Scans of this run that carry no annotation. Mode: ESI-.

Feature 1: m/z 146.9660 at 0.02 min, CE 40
[61.9882] 100, [86.0993] 4

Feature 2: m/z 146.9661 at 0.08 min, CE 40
[61.9883] 100, [118.9665] 4

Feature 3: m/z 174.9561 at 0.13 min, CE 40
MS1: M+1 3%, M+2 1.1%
[118.9663] 53, [146.9613] 100, [174.9565] 9

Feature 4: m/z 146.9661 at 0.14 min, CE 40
[61.9883] 100

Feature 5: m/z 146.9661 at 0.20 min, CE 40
[61.9883] 100, [118.9662] 5

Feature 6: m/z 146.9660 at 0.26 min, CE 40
[61.9883] 100, [118.9665] 7

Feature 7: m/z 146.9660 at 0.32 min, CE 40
[61.9883] 100, [118.9664] 6

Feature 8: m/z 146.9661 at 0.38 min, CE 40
[61.9883] 100, [80.1218] 4, [99.3265] 4, [101.2234] 4, [114.2650] 4

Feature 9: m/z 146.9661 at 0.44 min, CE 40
[61.9883] 100, [70.8435] 4, [81.5178] 4

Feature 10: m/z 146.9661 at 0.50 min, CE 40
[61.9883] 100, [68.8705] 4, [101.2233] 4

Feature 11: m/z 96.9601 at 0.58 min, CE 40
[78.9590] 65, [79.9573] 6, [96.9601] 100

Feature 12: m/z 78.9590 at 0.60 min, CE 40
[78.9590] 100

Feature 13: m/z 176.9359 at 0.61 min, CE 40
[78.9590] 100, [158.9255] 23, [176.9360] 16

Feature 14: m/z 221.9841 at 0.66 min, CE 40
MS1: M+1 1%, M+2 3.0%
[79.9574] 11, [124.0075] 100

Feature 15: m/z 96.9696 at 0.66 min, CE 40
[78.9590] 100, [96.9696] 13

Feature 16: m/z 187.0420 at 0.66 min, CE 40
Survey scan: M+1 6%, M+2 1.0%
[71.0138] 3, [115.0209] 74, [187.0420] 100

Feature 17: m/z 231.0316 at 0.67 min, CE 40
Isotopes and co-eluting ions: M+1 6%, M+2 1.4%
[71.0138] 23, [115.0209] 100, [133.0315] 7, [231.0316] 80

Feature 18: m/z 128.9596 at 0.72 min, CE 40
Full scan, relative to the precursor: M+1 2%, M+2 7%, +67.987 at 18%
[66.9740] 50, [79.1093] 56, [88.0404] 100, [91.9144] 55

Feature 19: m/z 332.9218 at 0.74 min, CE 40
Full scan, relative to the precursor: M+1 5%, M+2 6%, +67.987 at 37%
[112.9857] 100, [180.9733] 6

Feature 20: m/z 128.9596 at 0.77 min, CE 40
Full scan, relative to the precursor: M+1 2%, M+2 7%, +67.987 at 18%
[59.3654] 84, [99.4220] 97, [100.1626] 100

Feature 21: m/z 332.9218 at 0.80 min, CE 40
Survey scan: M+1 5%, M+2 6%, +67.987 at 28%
[112.9858] 100, [180.9731] 7

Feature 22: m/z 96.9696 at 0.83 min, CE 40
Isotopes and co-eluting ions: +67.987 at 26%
[78.9590] 100, [96.9697] 11

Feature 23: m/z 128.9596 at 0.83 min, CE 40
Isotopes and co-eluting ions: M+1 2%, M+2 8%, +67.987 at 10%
[50.1155] 83, [50.7276] 91, [89.0243] 97, [90.5068] 81, [96.1708] 78
[96.9254] 89, [101.3187] 83, [103.1342] 100, [118.4541] 80, [124.2650] 98
[126.7406] 96

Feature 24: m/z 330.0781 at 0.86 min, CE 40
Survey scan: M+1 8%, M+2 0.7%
[68.9957] 70, [112.9857] 100

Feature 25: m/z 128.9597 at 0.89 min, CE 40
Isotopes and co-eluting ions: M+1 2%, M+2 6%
[52.5179] 84, [54.8194] 92, [55.1675] 91, [56.9887] 85, [60.0942] 90
[74.7504] 98, [102.1086] 100, [112.5701] 90

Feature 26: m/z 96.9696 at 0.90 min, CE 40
[78.9590] 100, [96.9696] 12

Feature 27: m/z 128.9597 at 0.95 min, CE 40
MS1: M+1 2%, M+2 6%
[51.7380] 85, [59.5689] 84, [62.8197] 100, [65.5391] 90, [67.3651] 96
[77.4256] 97, [82.1957] 86

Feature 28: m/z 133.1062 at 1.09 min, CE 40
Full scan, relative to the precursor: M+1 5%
[71.0138] 33, [72.9931] 9, [89.0245] 5, [115.0037] 49, [133.1063] 100

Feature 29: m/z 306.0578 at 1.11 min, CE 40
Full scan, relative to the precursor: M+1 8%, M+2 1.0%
[61.9883] 100

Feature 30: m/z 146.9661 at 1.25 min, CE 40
[60.9145] 5, [61.9883] 100, [79.9564] 5, [89.9348] 6, [112.8553] 5

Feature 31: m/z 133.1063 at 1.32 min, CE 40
[62.9498] 9, [71.0138] 72, [72.9931] 22, [115.0037] 85, [133.1063] 100

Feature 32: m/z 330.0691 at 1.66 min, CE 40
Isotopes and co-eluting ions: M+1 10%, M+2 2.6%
[58.0118] 4, [61.9883] 100, [103.1263] 5, [103.9243] 4, [110.9621] 4
[184.1717] 4, [208.2194] 5, [242.9642] 5

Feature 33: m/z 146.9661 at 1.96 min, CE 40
[56.6745] 5, [61.9883] 100, [65.8130] 5, [71.8708] 6, [72.3208] 5
[84.8615] 5, [97.2646] 5, [101.2302] 5, [105.7686] 5, [125.0567] 5

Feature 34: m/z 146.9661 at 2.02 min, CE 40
[61.9883] 100, [88.0659] 5, [88.5324] 5, [94.3521] 5, [101.4338] 4
[104.1475] 5, [114.5701] 6, [122.4381] 6

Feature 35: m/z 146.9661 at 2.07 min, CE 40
[57.5734] 5, [61.9883] 100, [66.5763] 5, [75.6520] 5, [80.4270] 5
[86.6729] 5, [93.0127] 5, [113.5904] 5, [136.0308] 5

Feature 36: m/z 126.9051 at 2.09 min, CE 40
[62.2772] 2, [74.2923] 2, [80.9604] 2, [116.2298] 2, [117.0532] 2
[126.9051] 100

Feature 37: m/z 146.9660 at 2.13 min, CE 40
[56.6293] 5, [61.9883] 100, [96.6163] 5, [122.6131] 5, [124.7880] 4

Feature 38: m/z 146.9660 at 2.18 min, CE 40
[61.9883] 100, [88.1236] 5

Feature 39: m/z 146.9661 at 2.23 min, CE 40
[50.0064] 5, [61.9883] 100, [73.9166] 5, [118.9664] 9

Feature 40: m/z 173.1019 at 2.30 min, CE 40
[74.0158] 39, [156.0755] 100, [173.1020] 61

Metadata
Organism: Mus musculus
Acquired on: Thermo Q Exactive HF hybrid Orbitrap
Treatment: cold exposure 4 C
Method: negative mode, BEH C18
Genotype: wild type
Time: 2 days
Material: brown adipose tissue
Study: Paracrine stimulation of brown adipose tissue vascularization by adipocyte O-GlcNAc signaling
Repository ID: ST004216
